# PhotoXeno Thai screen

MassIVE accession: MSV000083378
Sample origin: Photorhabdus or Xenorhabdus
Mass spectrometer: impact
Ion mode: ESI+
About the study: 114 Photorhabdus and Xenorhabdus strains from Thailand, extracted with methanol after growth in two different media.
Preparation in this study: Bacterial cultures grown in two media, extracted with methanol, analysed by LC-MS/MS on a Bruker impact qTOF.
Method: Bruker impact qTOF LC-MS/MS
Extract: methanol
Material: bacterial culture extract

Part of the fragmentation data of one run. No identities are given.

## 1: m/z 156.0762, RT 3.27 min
**Mid** 127.054	115.052	118.062
**High** 117.057	130.065	156.080	129.069	154.066
**Top** 143.072	128.062

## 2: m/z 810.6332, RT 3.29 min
**Mid** 128.070	218.066	126.054	168.066	608.229	421.145	204.087
**High** 170.081	138.055
**Top** 188.092

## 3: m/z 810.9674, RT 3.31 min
**Mid** 138.054	421.145	168.066	204.087	218.066	405.150	609.231
**High** 170.081	608.229
**Top** 188.092

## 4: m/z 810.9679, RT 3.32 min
**Mid** 138.054	421.145	168.066	218.066	204.087	405.150	609.231
**High** 608.229	170.081
**Top** 188.092

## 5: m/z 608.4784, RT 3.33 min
**Mid** 168.066	218.066	421.145	608.483	204.086	128.070	423.161
**High** 138.054	170.081
**Top** 188.092

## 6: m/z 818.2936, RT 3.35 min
**Mid** 126.054	218.066	630.209	204.087	608.231
**High** 128.070	168.066
**Top** 188.092	138.054	170.081

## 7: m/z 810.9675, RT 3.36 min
**Mid** 138.054	421.145	168.066	204.087	218.066	609.232	405.150
**High** 608.229	170.081
**Top** 188.092

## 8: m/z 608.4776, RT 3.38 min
**Mid** 421.145	608.482	218.066	204.087	126.054	128.070
**High** 170.081	138.054	168.066
**Top** 188.092

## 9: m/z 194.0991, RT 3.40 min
**Mid** 135.029	154.075	136.036	164.108	124.111	179.080	121.050	169.133
**High** 150.052
**Top** 149.046

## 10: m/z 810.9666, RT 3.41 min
**Mid** 138.054	421.145	168.066	218.066	204.087	405.150	609.231
**High** 170.081	608.230
**Top** 188.092

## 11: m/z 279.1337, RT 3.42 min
**Low** 103.020
**Mid** 203.085	202.078	221.091	193.097	204.092	205.100
**High** 191.085
**Top** 220.088	192.093

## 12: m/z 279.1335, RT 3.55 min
**Mid** 203.085	103.020	202.077	205.100	130.085	221.092	204.093
**High** 191.085
**Top** 220.088	192.093

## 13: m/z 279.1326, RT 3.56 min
**Mid** 203.085	202.078	103.020	221.092	205.101	144.102	130.086
**High** 191.085
**Top** 220.088	192.093

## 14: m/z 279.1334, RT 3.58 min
**Mid** 203.085	202.078	103.020	130.086	205.101	221.091	144.101
**High** 191.086
**Top** 220.088	192.093

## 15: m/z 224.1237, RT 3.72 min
**Mid** 128.061
**High** 102.054	132.080	133.065	144.080	191.085	150.091	131.060
**Top** 105.069	129.069

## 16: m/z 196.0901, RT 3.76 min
**High** 154.076	98.059	135.044	164.107	107.050	156.101	120.079	109.075
**Top** 126.091	122.059

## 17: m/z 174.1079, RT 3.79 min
**Low** 117.068	129.065	143.074	129.112
**Mid** 130.065	115.053	128.061	133.103
**Top** 128.106	132.101

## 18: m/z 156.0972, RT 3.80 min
**Low** 128.062	95.047	144.080	143.072	127.052	113.961	115.055
**Mid** 105.043	108.051
**Top** 107.049

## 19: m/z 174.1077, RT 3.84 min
**Low** 133.105	115.053	128.061	103.052	144.080	131.072
**Mid** 130.064	129.110
**Top** 132.101	128.107

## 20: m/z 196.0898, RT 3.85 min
**High** 109.075	100.074	181.074	164.107	124.111
**Top** 154.073	107.049	97.990	98.058	151.086

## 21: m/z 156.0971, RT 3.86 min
**Mid** 144.081	115.054	116.976	130.066	123.090	117.054	142.066
**High** 107.049
**Top** 143.073	103.052

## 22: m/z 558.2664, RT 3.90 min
**Low** 404.177	297.147	168.070	272.082
**Mid** 386.168	248.081
**High** 403.175	230.070
**Top** 385.164	212.059

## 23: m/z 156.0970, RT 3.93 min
**Mid** 107.047	142.065
**High** 130.064	103.053	117.057	115.053	128.107	127.061
**Top** 143.071	144.080

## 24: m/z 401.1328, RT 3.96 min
**High** 135.054	257.074	183.034	241.064	182.027	146.096	184.041	113.070
**Top** 144.080	128.106

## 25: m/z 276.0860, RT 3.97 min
**Mid** 97.990	203.084	146.058
**High** 170.063	191.086	212.074	196.095	128.106
**Top** 220.088	192.093

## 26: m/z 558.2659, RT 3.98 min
**Low** 248.080	404.178	297.150	272.080	168.068
**Mid** 386.167
**High** 403.175	230.070
**Top** 385.164	212.059

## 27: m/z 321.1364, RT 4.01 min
**Mid** 98.070	115.097	275.143
**High** 148.076	228.098	173.059	107.048	190.086	266.137
**Top** 131.048

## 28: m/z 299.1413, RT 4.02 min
**Mid** 165.102	234.098
**High** 233.092	169.075	159.091	144.080	240.149	219.076
**Top** 255.112	279.096

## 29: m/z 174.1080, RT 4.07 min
**Mid** 131.072	132.080	101.001	111.068	129.068	115.054
**High** 128.061	130.065
**Top** 128.106	132.101

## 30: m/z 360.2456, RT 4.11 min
**Mid** 144.080	129.101	181.097	360.249	220.089	163.085	214.143
**High** 147.112	130.086
**Top** 186.149

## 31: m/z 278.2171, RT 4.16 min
**Mid** 213.168	185.165	114.101	205.101	203.086	262.144	221.092	235.111
**High** 192.093
**Top** 220.088

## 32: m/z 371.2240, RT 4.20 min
**Mid** 177.113	181.043	196.095	146.026	95.059	197.130	146.060
**High** 228.081	134.026
**Top** 133.085

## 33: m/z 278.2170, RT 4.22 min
**Mid** 213.163	210.076	185.165	170.063
**High** 114.091	230.197	212.074	142.086	192.093
**Top** 220.088

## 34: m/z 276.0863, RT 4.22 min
**Mid** 170.063	192.093	220.089	122.059	191.085	230.198
**High** 212.074	142.086	164.071
**Top** 114.090

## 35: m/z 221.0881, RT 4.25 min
**Mid** 153.066	182.100	205.097	166.074	117.056	95.059	144.081	177.065
**High** 191.085
**Top** 181.097

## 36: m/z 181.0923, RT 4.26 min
**Low** 103.053	115.053	108.067
**Mid** 120.067	107.059	163.087
**High** 121.076	136.098	122.083
**Top** 135.091

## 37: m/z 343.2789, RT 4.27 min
**High** 181.061	156.080	95.059	163.049	137.071	118.064	202.085
**Top** 144.080	248.086	146.096

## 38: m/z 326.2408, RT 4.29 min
**Mid** 257.148	144.082
**High** 134.027	186.103	173.095	130.066	152.948	95.059	120.079
**Top** 234.106

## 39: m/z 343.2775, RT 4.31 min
**Mid** 163.050	292.075	343.281	181.061
**High** 95.059	202.085	118.064
**Top** 248.086	144.080	146.096

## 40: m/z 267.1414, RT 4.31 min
**Mid** 144.081	142.086	176.052	220.145	124.048	103.073	221.092
**High** 121.064	103.053
**Top** 114.090

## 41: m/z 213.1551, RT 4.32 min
**High** 164.071	120.043	167.062	103.053	154.073	120.079	139.086	211.143
**Top** 98.058	114.090

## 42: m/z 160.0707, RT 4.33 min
**Mid** 160.075
**High** 118.064	132.043	142.064	132.079	103.054	130.064	116.051
**Top** 115.053	117.057

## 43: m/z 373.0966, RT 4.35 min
**Low** 182.073	122.071	373.101
**Mid** 284.091	146.026	146.060	184.092	110.069
**Top** 123.078	228.080

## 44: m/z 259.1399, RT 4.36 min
**High** 199.123	103.053	199.086	107.049	219.092	191.083	192.094
**Top** 217.076	180.081	194.096

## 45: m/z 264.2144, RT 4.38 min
**Mid** 219.092	114.090	218.081	131.059	191.085	220.090	97.966	118.065
**High** 217.076
**Top** 262.097

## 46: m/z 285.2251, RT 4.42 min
**Low** 230.197
**Mid** 162.091	100.111	114.101	213.170	199.181	208.097	227.174
**High** 166.086
**Top** 120.080

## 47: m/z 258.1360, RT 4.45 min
**Mid** 228.115	199.123	236.109	186.125	218.085
**High** 130.122	219.091	121.077	144.083
**Top** 217.076

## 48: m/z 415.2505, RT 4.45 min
**Low** 121.083	267.145	167.089	174.091	190.086	150.091
**Mid** 162.091	208.097
**High** 166.086
**Top** 120.080

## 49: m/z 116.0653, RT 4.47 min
**Low** 106.048	104.059	102.997	103.023
**Mid** 105.043	102.045	95.048
**Top** 103.053

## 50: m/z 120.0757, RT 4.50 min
**Low** 118.064	96.051	106.046	117.056	102.048	108.074
**Mid** 104.057	95.047
**High** 105.043
**Top** 103.052

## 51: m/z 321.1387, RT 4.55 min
**Low** 148.018	315.250	131.048	115.093
**Mid** 142.086	230.198	120.080	130.007	144.080
**Top** 114.090

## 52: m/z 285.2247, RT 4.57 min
**Mid** 213.169	227.175	208.097	199.180
**High** 230.197	166.086	142.086	162.091
**Top** 120.080	114.090

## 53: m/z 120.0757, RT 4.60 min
**Low** 102.045	95.048	101.037	96.051	103.076	106.035
**Mid** 105.044	104.055	118.064
**Top** 103.053

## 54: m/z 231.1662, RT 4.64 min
**Mid** 101.041	158.062	115.053	114.090	95.049	172.097	188.074
**High** 126.091	98.094
**Top** 144.080

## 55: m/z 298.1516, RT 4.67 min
**Low** 114.091	122.078	182.101	298.156	118.067	164.090
**Mid** 135.091
**High** 163.087
**Top** 121.075	181.097

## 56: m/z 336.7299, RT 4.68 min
**Mid** 202.167	316.255	169.134	336.734	298.226
**High** 217.137	245.132
**Top** 114.090	315.251	142.086

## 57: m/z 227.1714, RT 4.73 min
**Mid** 155.061	114.089	109.074	224.119	192.981	202.078	129.102	135.090
**High** 95.084
**Top** 110.070

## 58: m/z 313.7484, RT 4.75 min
**Low** 150.129	227.176
**Mid** 185.165	313.752	301.260	196.133
**High** 213.160	188.176
**Top** 142.086	114.090

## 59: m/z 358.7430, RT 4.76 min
**Mid** 261.127	166.087	197.129	230.198	169.133
**High** 343.282	114.090	326.747	142.086
**Top** 358.746

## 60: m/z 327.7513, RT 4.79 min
**Low** 217.137	213.161	188.175	316.253
**Mid** 227.175	199.181	245.132
**High** 315.250
**Top** 114.090	142.086

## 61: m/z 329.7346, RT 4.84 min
**Low** 236.154
**Mid** 329.738	171.149	196.133	301.260
**High** 245.132	217.137	188.176
**Top** 114.090	142.086

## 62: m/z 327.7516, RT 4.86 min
**Low** 301.260	236.153	227.175
**Mid** 171.149	196.133
**High** 245.132	188.176	217.137
**Top** 114.090	142.086

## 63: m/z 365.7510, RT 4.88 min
**Mid** 343.283	100.111	114.090	357.297	329.738	128.106	156.102
**High** 365.755	142.086
**Top** 134.026

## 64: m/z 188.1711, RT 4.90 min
**Mid** 128.078	113.965
**High** 118.063	104.047	106.065	116.050	169.076
**Top** 115.054	163.088	144.079

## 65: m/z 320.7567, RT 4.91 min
**Low** 143.089	196.133	157.137
**Mid** 188.176	199.180	320.760	301.260
**High** 227.175
**Top** 142.086	114.090

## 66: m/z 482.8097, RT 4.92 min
**Mid** 326.245	340.258	227.175	213.159	456.365
**High** 352.100	343.282	335.266	320.761
**Top** 334.762

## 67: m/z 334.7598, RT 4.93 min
**Low** 327.248	115.094	143.089
**Mid** 230.198	334.763
**High** 213.161	326.245	185.165
**Top** 114.090	142.086

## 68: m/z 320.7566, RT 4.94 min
**Low** 196.133	143.089
**Mid** 188.176	199.181	100.111	301.259	320.760
**High** 227.175
**Top** 142.086	114.090

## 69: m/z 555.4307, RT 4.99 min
**Mid** 279.085	114.090	456.366	142.086	358.218	245.130	351.251	129.101
**High** 343.281
**Top** 350.749

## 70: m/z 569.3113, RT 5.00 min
**Low** 351.252	343.281	358.214	245.133	522.377	114.092
**Mid** 154.086	129.101	350.749
**Top** 569.315

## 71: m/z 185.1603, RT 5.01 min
**Mid** 128.046	151.021	155.060	117.070	118.064	128.065
**High** 133.013	97.968	115.053
**Top** 144.079

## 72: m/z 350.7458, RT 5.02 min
**Low** 213.169
**Mid** 350.749	344.285	230.198	169.134
**High** 114.090	142.086	245.132	217.137
**Top** 343.282

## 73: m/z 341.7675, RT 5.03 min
**Low** 326.255	115.094
**Mid** 199.180	230.198	213.169	341.771
**High** 340.259	227.175
**Top** 114.090	142.086

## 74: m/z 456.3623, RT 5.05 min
**Low** 134.027	342.268	340.259
**Mid** 341.772	227.175	311.088
**High** 142.086	343.281
**Top** 114.090	456.365

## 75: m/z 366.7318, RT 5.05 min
**Mid** 100.111	366.736	169.133	262.169	118.069
**High** 358.217
**Top** 114.090	142.085	245.132	217.137

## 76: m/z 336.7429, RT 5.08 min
**Low** 185.165	131.128	188.176
**Mid** 230.198	213.169	326.255
**High** 227.175	199.180
**Top** 114.090	142.086

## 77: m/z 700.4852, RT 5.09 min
**Low** 245.132	471.301	196.133	343.282	217.139	359.219
**Mid** 358.216
**High** 700.489	698.364
**Top** 697.361

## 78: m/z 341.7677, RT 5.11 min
**Low** 185.165
**Mid** 199.180	230.197	341.771	213.168	326.254
**High** 227.175	340.260
**Top** 114.090	142.086

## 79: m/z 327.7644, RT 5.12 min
**Mid** 199.180	327.768	241.191
**High** 156.101	227.175	188.176
**Top** 114.090	142.086	100.111	128.106

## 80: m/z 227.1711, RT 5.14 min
**Mid** 142.098	99.080	181.098	123.117	181.075
**High** 129.101	133.077
**Top** 134.060	162.054	115.053

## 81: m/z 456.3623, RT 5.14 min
**Mid** 341.773	227.175	340.260	120.080	230.197
**High** 343.280	311.087
**Top** 114.090	456.366	142.085

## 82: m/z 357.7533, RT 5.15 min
**Mid** 262.169	339.101	100.111	245.141	357.757
**High** 340.259	227.175	199.180
**Top** 114.090	142.085

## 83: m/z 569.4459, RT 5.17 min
**High** 142.086	340.260	114.091	263.142	227.176	173.130	559.921	129.101	201.123
**Top** 569.449

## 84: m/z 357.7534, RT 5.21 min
**Mid** 217.137	343.281	357.756	128.106	156.101	230.197
**High** 114.090	142.086	245.132
**Top** 100.111

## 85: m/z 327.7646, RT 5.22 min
**Mid** 199.180	202.191	327.768	188.176
**High** 100.111	227.175	128.106	156.101
**Top** 142.086	114.090

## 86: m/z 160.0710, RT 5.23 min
**Low** 115.052	130.064	119.067	128.056	160.074	146.063
**Mid** 117.057	144.068	143.073
**Top** 118.064

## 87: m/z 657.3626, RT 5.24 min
**Low** 100.111	354.275	453.342	467.361	331.083	227.176	199.181	210.149
**Mid** 340.259
**Top** 657.366

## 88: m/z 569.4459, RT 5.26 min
**High** 358.762	144.081	343.283	129.101	358.260	114.091	569.450	257.200
**Top** 357.758	142.086

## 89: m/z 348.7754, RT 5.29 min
**Mid** 156.101	227.175	230.197	340.261
**High** 343.281	114.090	142.086	128.106	199.180
**Top** 100.111

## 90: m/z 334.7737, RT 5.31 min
**Low** 114.090	227.175	224.165
**Mid** 188.175	241.191	334.775	199.180
**High** 128.106	156.101
**Top** 100.111

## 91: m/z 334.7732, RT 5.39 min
**Mid** 241.191	199.180	334.775
**High** 114.090	156.101	202.191	227.175
**Top** 100.111	142.086	128.106

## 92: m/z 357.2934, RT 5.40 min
**Low** 245.132	156.102	120.080
**Mid** 128.106	357.297	343.281	217.137
**High** 100.111	142.086
**Top** 114.090

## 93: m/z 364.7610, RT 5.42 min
**Low** 245.132	231.153	217.137
**Mid** 128.106	156.101	114.090	364.765	142.086
**High** 357.297
**Top** 100.111

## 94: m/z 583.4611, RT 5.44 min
**High** 369.954	385.294	564.900	376.935	257.196	377.269	553.922	100.111	565.397
**Top** 129.101

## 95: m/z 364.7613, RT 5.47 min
**Mid** 114.090	142.086	357.297	128.106	343.281	364.764	156.102	245.132	217.137
**Top** 100.111

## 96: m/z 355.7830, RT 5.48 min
**Low** 230.198	355.786	241.191	101.114
**Mid** 199.180	354.275	227.175
**High** 128.106	156.101
**Top** 100.111

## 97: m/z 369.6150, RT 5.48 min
**Mid** 261.159	114.091
**High** 357.297	343.282	129.102	363.947	142.085
**Top** 365.769	100.111	366.271

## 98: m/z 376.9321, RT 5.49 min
**Low** 142.085	118.068
**Mid** 129.102	370.931	371.265	375.254	227.177	357.298
**Top** 100.111	376.936

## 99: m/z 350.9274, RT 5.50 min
**Low** 230.198	241.191	340.267	114.091	142.086
**Mid** 199.181	128.106	227.176
**High** 156.101
**Top** 100.111

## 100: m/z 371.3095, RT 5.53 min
**Low** 101.113	257.197	95.084	262.170	104.051
**Mid** 129.102	156.102	114.090
**High** 128.106
**Top** 100.111
